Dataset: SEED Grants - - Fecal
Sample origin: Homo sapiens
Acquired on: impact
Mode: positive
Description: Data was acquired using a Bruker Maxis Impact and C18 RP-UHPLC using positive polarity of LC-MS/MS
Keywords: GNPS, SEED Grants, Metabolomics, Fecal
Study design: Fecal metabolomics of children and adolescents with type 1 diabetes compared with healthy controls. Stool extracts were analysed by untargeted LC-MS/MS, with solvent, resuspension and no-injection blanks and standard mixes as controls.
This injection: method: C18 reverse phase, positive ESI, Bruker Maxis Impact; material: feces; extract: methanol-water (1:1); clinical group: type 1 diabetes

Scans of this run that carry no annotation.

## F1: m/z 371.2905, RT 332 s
m/z (Th)	Rel. Int.
371.2918	999
369.2760	116
369.2332	35
353.2099	78
335.2005	51
301.1743	37
247.0973	30
215.0308	29
149.0653	81
121.1052	31
109.1033	28
105.0387	33
97.1075	29
81.0745	34

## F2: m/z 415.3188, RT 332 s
m/z (Th)	Rel. Int.
415.3189	999
413.3019	99
413.2429	44
413.2005	24
397.2482	14
372.2291	16
371.2270	57
353.2128	44
335.2005	27
263.0934	25
261.1202	15
245.0798	36
233.0856	21
95.0885	12

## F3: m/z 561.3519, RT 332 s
m/z (Th)	Rel. Int.
559.3460	999
543.3416	96
447.2857	78
445.2733	94
401.2285	93
373.2384	130
337.1171	161
261.1204	100
245.1495	87
231.1303	95
227.1377	230
213.1181	102
189.1183	167
125.1013	78

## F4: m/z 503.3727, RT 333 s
m/z (Th)	Rel. Int.
503.3740	999
501.3498	103
501.3028	89
500.2908	15
483.3251	11
435.1943	10
417.1729	10
305.1530	9
267.1678	20
265.1492	12
263.1725	16
262.1251	17
261.1215	58
233.0872	16

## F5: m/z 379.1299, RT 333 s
m/z (Th)	Rel. Int.
379.1287	999
377.3333	53
377.2448	309
377.2092	124
311.1295	46
245.0803	45
243.1017	45
239.0756	45
233.0783	44
149.0660	130
133.1049	72
121.1096	56
105.0387	49
81.0727	75

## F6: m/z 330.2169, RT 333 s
m/z (Th)	Rel. Int.
330.2180	999
328.2665	73
328.2052	45
263.0889	48
245.0764	48
215.0335	49
149.0651	617
135.1214	57
125.1003	55
121.1047	59
119.0890	54
107.0879	55
105.0378	144
95.0913	97

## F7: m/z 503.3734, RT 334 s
m/z (Th)	Rel. Int.
503.3747	999
501.3552	105
501.3017	77
501.2443	19
500.3172	11
433.2971	10
351.1935	10
267.1680	17
263.1735	14
262.1263	18
261.1210	64
245.0794	10
233.0902	22
171.0886	11

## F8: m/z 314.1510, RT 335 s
m/z (Th)	Rel. Int.
263.0910	172
249.0744	98
246.0826	47
245.0795	270
231.0648	173
227.0670	142
213.0529	46
209.0573	48
189.0494	47
150.0685	129
149.0657	999
107.0885	36
105.0373	430
83.0892	35

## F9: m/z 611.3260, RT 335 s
m/z (Th)	Rel. Int.
611.3264	999
609.3647	39
608.3931	21
438.2291	27
437.2318	95
424.2220	44
423.2157	173
401.2354	25
365.1523	26
337.1202	28
227.1378	41
213.1214	31
211.1033	53
197.0876	26

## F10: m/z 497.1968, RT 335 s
m/z (Th)	Rel. Int.
497.1977	999
495.3054	73
494.3322	39
494.3023	36
449.2791	45
431.2664	35
382.1147	34
381.1125	78
262.1250	33
261.1205	213
233.0863	87
142.9444	34
133.0932	51
89.0634	36

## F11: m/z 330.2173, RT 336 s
m/z (Th)	Rel. Int.
330.2177	999
328.2691	81
247.0971	58
245.0795	74
219.0646	60
151.1176	53
149.0650	734
127.1151	98
119.0896	97
109.1044	63
105.0376	210
93.0741	60
83.0845	67
67.0564	84

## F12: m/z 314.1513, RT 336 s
m/z (Th)	Rel. Int.
312.3401	72
263.0912	240
249.0734	129
245.0804	327
231.0633	232
227.0666	170
213.0525	83
171.0390	55
150.0681	177
149.0657	999
107.0893	56
106.0406	55
105.0374	459
97.1056	76

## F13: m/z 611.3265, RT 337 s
m/z (Th)	Rel. Int.
611.3266	999
609.3799	34
609.3465	42
438.2344	24
437.2312	105
424.2170	46
423.2136	198
401.2346	21
365.1484	19
337.1176	20
227.1381	33
211.1040	49
197.0864	30
189.1200	21

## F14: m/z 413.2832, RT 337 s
m/z (Th)	Rel. Int.
413.2852	999
411.2920	57
411.2471	41
410.2979	32
372.2194	29
371.2218	99
369.2064	55
353.2143	153
351.1961	32
335.1988	56
263.0864	35
247.0983	30
241.0875	31
105.0385	28

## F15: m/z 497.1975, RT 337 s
m/z (Th)	Rel. Int.
497.1971	999
495.3126	21
494.3077	9
383.1171	9
382.1132	55
381.1090	225
375.1530	11
305.1115	13
261.1216	61
234.0909	37
233.0878	227
157.0905	9
149.0660	9
142.9439	17

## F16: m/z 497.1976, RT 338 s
m/z (Th)	Rel. Int.
497.1976	999
495.3126	33
494.2969	11
382.1122	72
381.1092	268
305.1146	10
277.0830	13
261.1189	62
234.0905	40
233.0879	336
157.0898	23
142.9433	16
129.0569	16
89.0634	10

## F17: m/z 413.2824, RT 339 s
m/z (Th)	Rel. Int.
413.2837	999
411.2557	51
405.2682	28
371.2279	52
369.2094	45
353.2105	39
351.1958	36
335.2076	21
257.0886	23
247.0921	29
245.0807	26
229.0836	22
209.0764	24
133.1077	26

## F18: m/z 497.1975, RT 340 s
m/z (Th)	Rel. Int.
497.1978	999
495.3182	17
383.1159	11
382.1123	61
381.1092	240
375.1579	23
278.0827	16
277.0789	99
261.1195	42
234.0907	38
233.0879	301
157.0904	14
142.9443	14
129.0567	27

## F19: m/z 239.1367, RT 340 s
m/z (Th)	Rel. Int.
233.1145	53
233.0799	74
231.0991	65
215.0282	140
199.0689	50
179.0055	52
175.0362	78
163.0818	378
147.0580	82
146.0676	52
105.0378	999
95.0909	52
95.0532	89
91.0560	78

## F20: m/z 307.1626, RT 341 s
m/z (Th)	Rel. Int.
263.0927	541
246.0823	96
245.0799	999
235.0944	106
227.0694	493
217.0832	195
209.0575	115
207.0627	84
189.0513	316
171.0401	128
153.0294	89
107.0888	119
97.1044	87
83.0872	84

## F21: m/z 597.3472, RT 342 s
m/z (Th)	Rel. Int.
597.3476	999
595.3665	212
594.3856	25
438.2350	21
437.2323	89
410.2420	38
409.2373	186
387.2525	29
337.1168	30
232.9830	25
227.1366	54
211.1026	43
189.1201	28
183.1055	24

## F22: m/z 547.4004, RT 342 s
m/z (Th)	Rel. Int.
547.3998	999
545.3742	272
544.3524	25
338.1222	70
337.1779	13
337.1184	318
333.1803	14
307.1645	16
261.1201	25
234.0916	13
233.0861	44
193.1302	16
191.1089	13
123.0478	13

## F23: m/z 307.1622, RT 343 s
m/z (Th)	Rel. Int.
307.1631	89
301.1091	67
291.2079	117
263.0920	491
246.0827	113
245.0806	999
235.0940	83
227.0679	484
217.0841	145
209.0559	172
189.0518	149
171.0392	134
153.0261	73
97.1050	86

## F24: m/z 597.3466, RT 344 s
m/z (Th)	Rel. Int.
597.3474	999
595.3672	461
594.4020	59
437.2329	90
410.2393	47
409.2372	217
337.1187	62
232.9860	40
227.1396	79
214.9758	31
211.1028	68
208.0672	29
189.1186	28
125.1001	29

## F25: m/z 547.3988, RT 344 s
m/z (Th)	Rel. Int.
547.3996	999
545.3777	331
544.3554	23
544.3109	16
527.3514	14
429.2808	16
391.2281	12
338.1205	88
337.1187	383
333.1812	13
261.1197	30
233.0876	59
193.1278	17
191.1125	17

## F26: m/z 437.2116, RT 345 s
m/z (Th)	Rel. Int.
437.2117	999
435.2902	164
434.2760	9
375.2672	5
371.2278	14
369.2126	9
353.2118	6
335.2006	6
303.1338	27
263.0894	7
135.0854	6
133.1044	6
125.1024	8
121.1059	7

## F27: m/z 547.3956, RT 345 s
m/z (Th)	Rel. Int.
547.3984	999
545.3811	380
544.3546	34
489.3293	15
487.3256	20
338.1220	83
337.1195	296
307.1966	18
261.1217	16
251.1367	17
233.0882	58
191.1174	16
125.1009	21
123.0481	16

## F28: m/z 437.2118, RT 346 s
m/z (Th)	Rel. Int.
437.2118	999
435.2901	170
434.2812	8
371.2265	9
369.2114	17
353.2138	10
351.2033	11
335.1957	9
303.1353	28
263.0930	12
259.0991	6
245.0779	6
121.1094	6
119.0908	11

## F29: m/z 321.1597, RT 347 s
m/z (Th)	Rel. Int.
319.2008	129
263.0919	599
246.0869	103
245.0801	999
227.0684	477
215.0316	123
209.0578	150
207.0629	77
189.0514	205
171.0414	92
153.0282	68
125.1020	186
97.1040	92
81.0746	70

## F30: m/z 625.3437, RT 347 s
m/z (Th)	Rel. Int.
625.3444	999
623.3706	21
623.0559	215
622.0540	822
558.0374	34
540.0267	107
478.0081	34
476.0145	21
456.0086	20
438.2361	79
437.2316	291
393.9874	24
227.1383	61
211.1025	88

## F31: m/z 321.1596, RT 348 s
m/z (Th)	Rel. Int.
301.1061	71
264.0930	58
263.0921	469
246.0843	115
245.0796	999
228.0719	58
227.0686	449
209.0571	114
207.0644	60
189.0519	171
171.0396	101
153.0278	52
125.1014	76
97.1048	100

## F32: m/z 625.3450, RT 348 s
m/z (Th)	Rel. Int.
625.3446	999
623.0556	156
622.0526	675
558.0380	33
540.0282	82
478.0098	30
438.2372	71
437.2310	304
415.2502	24
393.9875	21
227.1378	69
211.1033	78
189.1207	24
125.1015	19

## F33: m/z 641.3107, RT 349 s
m/z (Th)	Rel. Int.
641.3087	999
639.3763	61
638.3927	56
472.2150	74
471.2087	374
454.2008	189
453.1984	798
415.1802	124
337.1161	71
301.1073	116
263.0907	221
245.0794	122
228.1400	77
227.1372	633

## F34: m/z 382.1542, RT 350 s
m/z (Th)	Rel. Int.
382.1496	617
380.2645	256
379.2945	202
379.2608	280
371.2310	171
355.2022	213
335.1604	171
247.0968	338
227.1070	199
213.0458	999
197.0217	234
163.0844	165
119.0910	240
105.0756	170

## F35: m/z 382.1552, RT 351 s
m/z (Th)	Rel. Int.
382.1509	478
380.3036	111
379.3000	115
379.2622	120
355.1931	161
353.2168	123
339.2162	116
335.1617	253
263.0924	102
259.1057	133
215.0284	110
213.0469	999
107.0900	123
93.0723	141

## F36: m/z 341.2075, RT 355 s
m/z (Th)	Rel. Int.
341.2079	799
339.2665	228
339.1285	136
317.1731	132
285.1492	180
247.0992	108
202.2243	126
186.2298	117
163.0834	719
154.9392	130
123.1224	107
119.0891	170
109.1052	128
105.0384	999

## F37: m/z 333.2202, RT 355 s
m/z (Th)	Rel. Int.
333.2165	508
331.2021	788
247.0952	187
243.1021	60
229.0834	155
217.0829	90
215.0327	128
203.0662	101
150.0669	113
149.0662	999
119.0910	81
106.0424	65
105.0381	379
95.0874	77

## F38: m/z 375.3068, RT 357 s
m/z (Th)	Rel. Int.
357.2961	88
285.0778	37
267.0665	25
215.0327	37
161.1407	32
150.0701	107
149.1398	26
149.0667	999
147.1234	36
135.1228	36
133.1073	34
121.1068	27
107.0907	33
105.0384	192

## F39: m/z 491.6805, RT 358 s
m/z (Th)	Rel. Int.
476.1337	101
475.1304	346
389.1108	100
371.0995	150
335.1165	137
334.1138	999
285.0790	92
267.0677	75
215.0338	106
197.0224	87
179.0107	54
150.0708	67
149.0673	676
105.0386	446

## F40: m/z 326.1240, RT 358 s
m/z (Th)	Rel. Int.
303.0875	55
251.0894	24
225.0723	94
207.0602	43
200.0573	22
199.0558	163
181.0446	61
163.0326	31
150.0702	82
149.0674	999
106.0419	57
105.0388	833
95.0535	47
77.0418	21

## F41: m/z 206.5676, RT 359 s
m/z (Th)	Rel. Int.
199.0553	62
198.0248	79
197.0217	999
184.0144	43
179.0114	434
160.9996	274
106.0441	61
105.0398	848
95.0541	189
77.0428	123
56.9687	29

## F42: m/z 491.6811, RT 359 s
m/z (Th)	Rel. Int.
476.1349	101
475.1310	340
389.1107	100
371.0996	151
335.1170	140
334.1141	999
285.0795	96
267.0682	78
215.0341	112
197.0227	83
179.0115	53
150.0713	73
149.0676	669
105.0387	441

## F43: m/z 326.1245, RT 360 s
m/z (Th)	Rel. Int.
303.0856	58
225.0734	109
207.0591	41
201.0528	27
200.0570	21
199.0561	153
181.0445	50
163.0319	32
150.0711	81
149.0672	999
106.0413	51
105.0391	899
95.0534	55

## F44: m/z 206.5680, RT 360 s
m/z (Th)	Rel. Int.
198.0239	62
197.0227	779
180.0146	34
179.0106	470
160.9999	230
117.0073	46
106.0449	81
105.0393	999
95.0539	124
77.0426	215

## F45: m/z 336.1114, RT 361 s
m/z (Th)	Rel. Int.
285.0787	93
267.0681	69
233.0449	39
216.0377	42
215.0338	690
197.0224	485
179.0108	303
160.9994	135
150.0707	121
149.0672	855
106.0422	77
105.0387	999
95.0542	58
77.0426	46

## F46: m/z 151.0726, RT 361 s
m/z (Th)	Rel. Int.
149.0672	146
106.0431	127
105.0402	999
96.0574	27
95.0538	304
78.0455	21
77.0424	242

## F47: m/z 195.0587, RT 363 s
m/z (Th)	Rel. Int.
184.0111	60
179.0103	368
160.9970	226
135.0530	107
117.0092	170
107.0541	75
105.0398	999
95.0534	192
77.0424	163
56.9680	81

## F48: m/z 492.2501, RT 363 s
m/z (Th)	Rel. Int.
476.1327	77
475.1284	340
389.1089	110
371.0979	169
335.1157	118
334.1129	999
285.0777	119
267.0668	79
215.0329	139
197.0215	81
179.0106	55
150.0704	85
149.0668	794
105.0385	550

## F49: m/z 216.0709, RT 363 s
m/z (Th)	Rel. Int.
202.0268	30
198.0242	40
197.0219	996
184.0135	31
179.0101	586
166.0024	23
160.9993	281
117.0071	71
106.0417	59
105.0390	999
95.0529	165
77.0423	141

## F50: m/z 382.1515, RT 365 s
m/z (Th)	Rel. Int.
382.1507	999
379.2586	148
374.2479	89
373.2396	157
359.2648	76
358.2659	90
357.2629	341
263.0930	116
245.0797	106
217.0824	86
199.0689	105
149.0644	117
107.0909	88
93.0753	97

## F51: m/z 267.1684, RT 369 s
m/z (Th)	Rel. Int.
267.1695	999
265.2770	54
265.1522	155
249.1574	241
249.1252	57
216.0361	56
215.0313	380
197.0218	283
181.0184	53
179.0106	100
160.9986	97
144.9982	61
125.0291	68
107.0893	62

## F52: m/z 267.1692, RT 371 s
m/z (Th)	Rel. Int.
267.1694	999
265.1501	117
249.1581	168
215.0337	267
197.0199	121
179.0076	112
163.0372	70
155.0476	41
149.0172	48
125.0255	51
105.0384	74

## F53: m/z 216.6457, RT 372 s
m/z (Th)	Rel. Int.
215.0326	999
207.0651	201
203.0676	134
198.0264	138
197.0210	642
189.0549	151
187.1259	144
186.1183	167
179.0095	516
178.1193	135
171.0407	172
169.0586	150
160.9993	171
105.0377	582

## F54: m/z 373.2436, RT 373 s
m/z (Th)	Rel. Int.
373.2447	242
371.2925	465
371.2028	155
355.2346	186
337.2230	61
249.0711	56
245.0798	66
231.0628	72
229.0848	55
157.1063	50
150.0717	75
149.0663	999
107.0907	54
105.0382	176

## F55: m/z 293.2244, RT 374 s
m/z (Th)	Rel. Int.
293.2232	904
249.0757	190
247.0976	193
233.0819	123
231.0642	136
215.0344	165
197.0205	154
165.1355	114
163.1205	135
152.1224	185
151.1198	999
149.1036	130
95.0533	274
93.0726	116

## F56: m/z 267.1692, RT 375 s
m/z (Th)	Rel. Int.
267.1688	999
265.2801	64
265.1548	132
249.1562	286
231.0675	51
215.0333	225
203.0672	60
197.0243	57
179.0147	67
133.0714	49
109.1063	63
105.0743	65
93.0745	55

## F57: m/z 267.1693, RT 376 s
m/z (Th)	Rel. Int.
267.1691	999
265.2736	79
265.1537	107
265.1199	49
249.1568	296
245.0783	55
215.0322	186
197.0214	141
163.0097	63
119.0880	48
107.0894	54
79.0564	56

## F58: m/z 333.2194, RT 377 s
m/z (Th)	Rel. Int.
333.2193	285
249.0772	216
247.0978	312
245.0785	82
233.0788	185
231.1049	77
231.0626	59
229.0849	126
217.0850	62
215.0326	95
197.0198	80
150.0708	164
149.0664	999
105.0378	538

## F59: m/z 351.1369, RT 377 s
m/z (Th)	Rel. Int.
351.1372	999
349.2500	107
349.2115	114
329.2160	88
311.2021	98
263.0956	70
249.0788	55
247.0975	111
233.0838	71
229.0900	57
215.0689	44
189.0514	46
145.1087	45
105.0377	77

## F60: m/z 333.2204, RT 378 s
m/z (Th)	Rel. Int.
333.2200	389
331.2401	61
331.2022	63
261.1130	61
249.0755	90
247.0989	61
229.0876	54
215.0340	61
197.0232	66
150.0714	159
149.0667	999
119.0913	56
106.0409	56
105.0376	420

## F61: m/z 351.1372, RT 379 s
m/z (Th)	Rel. Int.
351.1376	999
349.2500	73
349.2237	55
343.1934	26
333.2186	33
330.2155	27
329.2140	91
311.2037	76
291.2043	25
277.1547	27
247.0951	28
229.0860	32
149.0673	25
95.0899	33

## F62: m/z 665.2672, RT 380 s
m/z (Th)	Rel. Int.
663.4503	42
371.2277	26
353.1397	30
352.1407	233
351.1375	999
339.1255	22
338.1248	134
337.1214	667

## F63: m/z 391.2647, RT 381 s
m/z (Th)	Rel. Int.
391.2642	999
389.2475	198
387.1718	125
369.2167	60
353.2137	74
347.2248	44
311.2037	58
263.0923	70
233.0800	61
166.1317	46
163.0834	137
149.0673	89
119.0570	48
105.0375	64

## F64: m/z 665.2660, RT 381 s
m/z (Th)	Rel. Int.
663.4576	105
371.2263	24
353.1432	33
352.1412	214
351.1375	999
338.1262	160
337.1215	720

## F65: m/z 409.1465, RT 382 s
m/z (Th)	Rel. Int.
409.1469	999
407.2629	179
407.1912	73
405.1790	287
387.1718	98
365.1827	58
351.1350	99
349.1797	68
329.2166	91
311.2046	95
263.0950	108
247.0987	52
209.0805	63
163.0852	56

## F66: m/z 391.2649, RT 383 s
m/z (Th)	Rel. Int.
391.2643	999
389.2464	151
387.1685	137
369.1695	50
367.1918	51
365.1810	91
329.2141	95
325.1918	48
301.1129	49
263.0935	79
247.0915	70
245.0782	77
149.0698	50
81.0742	48

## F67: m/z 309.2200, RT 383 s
m/z (Th)	Rel. Int.
307.1646	62
263.2129	72
215.0355	61
194.1356	104
193.1318	999
180.1223	49
179.1156	211
166.1030	96
165.0987	644
151.1189	58
149.0670	62
123.0492	146
105.0388	143
95.0902	73

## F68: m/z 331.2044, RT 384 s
m/z (Th)	Rel. Int.
331.2066	410
329.2137	116
311.2015	208
247.0977	90
229.0850	63
209.0789	72
179.0099	78
163.0766	70
157.1469	66
150.0687	98
149.0666	999
128.1132	90
105.0385	248
95.0890	115

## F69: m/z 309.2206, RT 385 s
m/z (Th)	Rel. Int.
263.2171	73
245.2002	63
215.0326	115
194.1357	99
193.1322	606
181.1315	68
179.1496	73
179.1140	243
166.1018	71
165.0989	999
163.0833	77
123.0493	85
119.0907	73
105.0399	129

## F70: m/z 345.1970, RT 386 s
m/z (Th)	Rel. Int.
345.1976	999
343.2527	60
290.1337	51
289.1308	510
263.1021	56
233.0635	111
231.1008	47
215.0569	120
163.0829	669
149.0652	59
105.0753	60
105.0388	726
95.0912	51
93.0791	52

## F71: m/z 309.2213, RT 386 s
m/z (Th)	Rel. Int.
307.1677	46
263.2148	64
245.2005	58
215.0332	60
193.1304	59
192.1511	56
179.1152	224
166.1035	77
165.1355	43
165.0993	999
163.0845	75
109.0338	71
107.0908	44
105.0391	144

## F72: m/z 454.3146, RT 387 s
m/z (Th)	Rel. Int.
451.3221	106
451.2887	148
423.1931	146
406.1821	102
405.1804	305
387.1684	98
369.1562	91
314.2948	206
313.2900	999
313.2455	129
282.2930	230
149.0683	87
121.1067	93
109.1046	90

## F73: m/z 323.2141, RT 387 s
m/z (Th)	Rel. Int.
321.2534	21
321.2148	28
215.0321	40
211.0790	42
197.0220	33
195.0912	22
161.1400	23
155.0182	130
137.0068	999
109.0103	129
105.0397	31
98.9875	37
95.0886	24

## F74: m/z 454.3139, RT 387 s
m/z (Th)	Rel. Int.
452.3336	104
451.2852	165
424.2008	120
423.1941	263
406.1868	182
405.1831	416
387.1692	167
314.2904	250
313.2876	999
282.2916	185
263.0981	101
133.1088	172
95.0902	137
81.0737	131

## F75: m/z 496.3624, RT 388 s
m/z (Th)	Rel. Int.
496.3642	265
493.3414	51
493.3035	25
478.3466	52
387.1689	28
313.2862	60
258.1226	40
185.0831	36
184.0824	999
163.0829	30
149.0673	34
125.0057	87
104.1114	266
86.1002	67

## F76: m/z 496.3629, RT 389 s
m/z (Th)	Rel. Int.
496.3641	211
493.3386	34
478.3497	30
313.2891	50
261.1224	34
258.1221	48
185.0847	72
184.0822	999
125.0054	82
104.1116	261
86.1011	66

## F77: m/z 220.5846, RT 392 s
m/z (Th)	Rel. Int.
216.0390	99
215.0344	999
202.0249	28
198.0261	44
197.0224	682
179.0104	460
169.0029	33
160.9996	157
150.9888	45
117.0056	84
106.0441	68
105.0390	743
95.0534	131
77.0420	95

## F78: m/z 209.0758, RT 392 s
m/z (Th)	Rel. Int.
202.0308	41
197.0222	448
185.0632	41
184.0163	60
180.0147	40
179.0099	324
160.9987	209
149.0684	266
117.0046	76
106.0436	55
105.0385	999
95.0536	153
77.0432	90

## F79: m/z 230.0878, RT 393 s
m/z (Th)	Rel. Int.
216.0369	46
215.0332	999
197.0228	725
179.0115	427
160.9991	218
117.0069	54
106.0424	30
105.0390	721
95.0542	125
77.0424	65

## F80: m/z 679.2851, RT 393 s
m/z (Th)	Rel. Int.
366.1577	154
365.1547	625
339.1278	24
338.1255	216
337.1219	999

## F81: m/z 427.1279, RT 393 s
m/z (Th)	Rel. Int.
427.1292	577
419.1961	118
399.1316	140
365.1552	257
355.2003	73
345.2195	87
327.1983	72
215.0336	795
197.0225	421
179.0103	311
163.0841	467
106.0417	110
105.0387	999
84.9630	97

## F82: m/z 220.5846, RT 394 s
m/z (Th)	Rel. Int.
217.0875	30
216.0359	62
215.0339	999
198.0254	51
197.0228	736
180.0156	40
179.0108	334
176.9899	39
160.9996	135
117.0053	66
106.0418	48
105.0395	777
95.0529	147
77.0424	144

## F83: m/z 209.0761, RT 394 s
m/z (Th)	Rel. Int.
203.0675	49
197.0229	725
181.0623	48
179.0121	323
174.9937	46
160.9974	205
149.0670	223
117.0063	101
105.0394	999
95.0533	178
84.9632	84
77.0416	132

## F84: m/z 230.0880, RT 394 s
m/z (Th)	Rel. Int.
216.0376	57
215.0336	999
198.0241	28
197.0219	698
179.0109	335
160.9994	171
117.0070	25
106.0430	25
105.0391	723
95.0541	87
77.0429	61

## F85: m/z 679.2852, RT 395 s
m/z (Th)	Rel. Int.
676.9382	23
676.4381	31
366.1577	145
365.1549	597
339.1270	22
338.1252	206
337.1222	999

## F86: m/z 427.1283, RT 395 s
m/z (Th)	Rel. Int.
427.1291	647
419.2016	85
417.1438	112
399.1326	166
365.1552	191
341.0885	68
313.1113	66
215.0348	748
197.0231	565
179.0105	352
163.0840	580
160.9986	86
106.0427	87
105.0386	999

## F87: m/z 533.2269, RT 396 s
m/z (Th)	Rel. Int.
531.3815	999
530.3853	75
530.3464	87
503.1727	55
417.2799	51
387.2169	69
233.0860	58
227.1400	105
215.0351	64
193.1312	54
163.0843	111
149.0670	62
143.0779	50
105.0387	115

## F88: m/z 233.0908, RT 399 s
m/z (Th)	Rel. Int.
217.0347	35
216.0392	74
215.0339	999
213.0889	35
198.0295	57
197.0222	675
180.0123	49
179.0114	390
160.9996	219
117.0052	42
106.0430	44
105.0393	583
95.0541	108
77.0420	28

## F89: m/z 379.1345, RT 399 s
m/z (Th)	Rel. Int.
377.2818	50
377.2500	50
355.2379	176
338.2262	92
337.2230	568
319.2122	114
263.0888	71
245.0830	137
189.0537	46
179.0098	54
164.0862	130
163.0840	999
106.0410	45
105.0391	963

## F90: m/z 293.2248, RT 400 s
m/z (Th)	Rel. Int.
267.0345	89
245.1208	92
233.0464	85
216.0371	76
215.0336	999
197.0230	604
181.0477	126
179.0107	393
163.0379	248
160.9988	180
149.0676	275
145.0253	164
106.0429	76
105.0390	509

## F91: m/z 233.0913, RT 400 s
m/z (Th)	Rel. Int.
217.0359	20
216.0377	73
215.0347	999
198.0265	74
197.0231	666
180.0147	46
179.0118	380
163.0854	24
161.0004	141
117.0080	32
106.0429	60
105.0394	639
95.0535	77
77.0436	51
